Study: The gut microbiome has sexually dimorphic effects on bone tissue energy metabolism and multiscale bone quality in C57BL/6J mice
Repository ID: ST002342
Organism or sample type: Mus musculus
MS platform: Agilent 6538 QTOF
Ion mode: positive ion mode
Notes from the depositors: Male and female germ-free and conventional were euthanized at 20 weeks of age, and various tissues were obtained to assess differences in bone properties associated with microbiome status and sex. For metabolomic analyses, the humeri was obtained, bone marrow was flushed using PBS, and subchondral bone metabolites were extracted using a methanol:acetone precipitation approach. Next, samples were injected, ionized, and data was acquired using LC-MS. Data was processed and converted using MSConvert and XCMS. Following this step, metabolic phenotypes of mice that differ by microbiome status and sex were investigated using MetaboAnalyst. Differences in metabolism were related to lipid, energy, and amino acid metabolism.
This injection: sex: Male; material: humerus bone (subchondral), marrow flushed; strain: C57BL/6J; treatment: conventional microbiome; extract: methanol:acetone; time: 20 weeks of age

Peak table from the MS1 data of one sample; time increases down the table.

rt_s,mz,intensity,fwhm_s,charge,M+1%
364,124.245,4.1e3,15,-,-
365,822.546,4.5e3,7,-,-
365,502.323,3.7e3,10,-,-
367,772.609,5.4e3,8,-,-
367,124.198,4.7e3,22,-,-
367,406.740,3.4e3,8,-,-
368,407.744,5.8e3,5,-,-
368,838.502,5.1e3,7,-,-
368,840.507,4.5e3,5,-,-
370,113.939,3.4e3,10,-,-
371,718.565,4.8e3,5,-,-
371,812.543,3.6e3,7,-,-
372,720.580,5.2e3,7,-,-
372,728.509,3.8e3,7,-,-
372,627.526,2.3e3,15,-,-
374,570.272,4.8e3,20,-,-
374,126.089,4.6e3,26,-,-
374,103.127,2.3e3,5,-,-
375,220.064,6.3e3,12,-,-
375,256.127,5.2e3,5,-,-
375,121.086,2.8e3,45,-,-
375,123.154,2.6e3,46,-,-
375,124.509,1.7e3,11,-,-
376,546.279,5.4e3,8,-,-
376,535.811,5.3e3,7,-,-
376,191.038,4.4e3,20,-,-
376,124.307,3.3e3,33,-,-
376,125.154,1.7e3,18,-,-
378,122.903,5.2e3,61,-,-
378,159.073,4.3e3,19,-,-
378,124.241,4.3e3,10,-,-
378,132.075,4.1e3,46,-,-
378,130.048,3.8e3,20,-,-
378,138.150,2.1e3,40,-,-
378,198.125,2.0e3,18,-,-
378,124.431,2.0e3,10,-,-
378,124.901,1.8e3,7,-,-
379,527.312,3.1e3,19,-,-
380,124.408,2.7e3,18,-,-
382,548.288,2.6e3,16,-,-
382,254.144,1.6e3,7,-,-
385,526.306,7.0e3,26,-,-
385,132.099,2.7e3,16,-,-
385,305.154,2.7e3,38,-,-
385,130.155,2.5e3,38,-,-
386,217.097,3.6e3,19,-,-
387,193.159,1.8e3,23,-,-
389,230.092,4.2e3,19,-,-
389,116.102,3.3e3,16,-,-
389,164.925,1.9e3,14,-,-
389,100.998,1.3e3,10,-,-
390,557.825,5.0e3,7,2,62
390,568.289,4.5e3,7,-,-
390,151.126,1.7e3,18,-,-
390,124.454,1.6e3,12,-,-
391,139.121,5.4e3,26,-,-
391,186.100,4.0e3,23,-,-
391,128.140,1.6e3,11,-,-
393,210.013,7.1e3,20,-,-
393,120.964,2.7e3,10,-,-
394,813.673,3.3e3,7,-,-
394,149.021,3.2e3,26,-,-
394,137.922,2.9e3,29,-,-
395,139.100,5.4e3,16,-,-
395,811.661,4.2e3,10,-,-
395,104.954,2.7e3,31,-,-
395,320.096,1.8e3,5,-,-
397,113.939,4.6e3,20,-,-
397,102.053,4.1e3,34,-,-
397,623.308,2.2e3,18,-,-
397,124.435,1.6e3,12,-,-
398,358.136,4.0e3,10,-,-
399,141.933,4.0e3,49,-,-
399,127.028,3.9e3,33,-,-
399,380.117,3.9e3,11,-,-
399,117.957,2.0e3,18,-,-
401,242.126,6.2e3,11,-,-
401,166.128,4.5e3,53,-,-
401,124.218,2.5e3,12,-,-
401,124.272,2.2e3,8,-,-
401,182.958,2.2e3,35,-,-
401,124.427,1.8e3,10,-,-
402,221.030,6.8e3,11,-,-
402,725.546,5.8e3,7,-,-
402,286.117,5.5e3,12,-,-
402,590.302,4.1e3,7,-,-
402,309.104,3.2e3,7,-,-
402,203.145,2.9e3,16,-,-
402,126.023,2.9e3,15,-,-
402,705.573,2.7e3,5,-,-
402,256.066,2.2e3,14,-,-
402,124.400,1.9e3,15,-,-
404,276.094,6.7e3,12,-,-
404,579.838,4.7e3,8,-,-
404,333.995,2.7e3,18,-,-
404,300.054,2.6e3,14,-,-
404,124.330,2.0e3,12,-,-
404,101.114,1.9e3,14,-,-
404,324.072,1.9e3,7,-,-
405,107.965,6.8e3,49,-,-
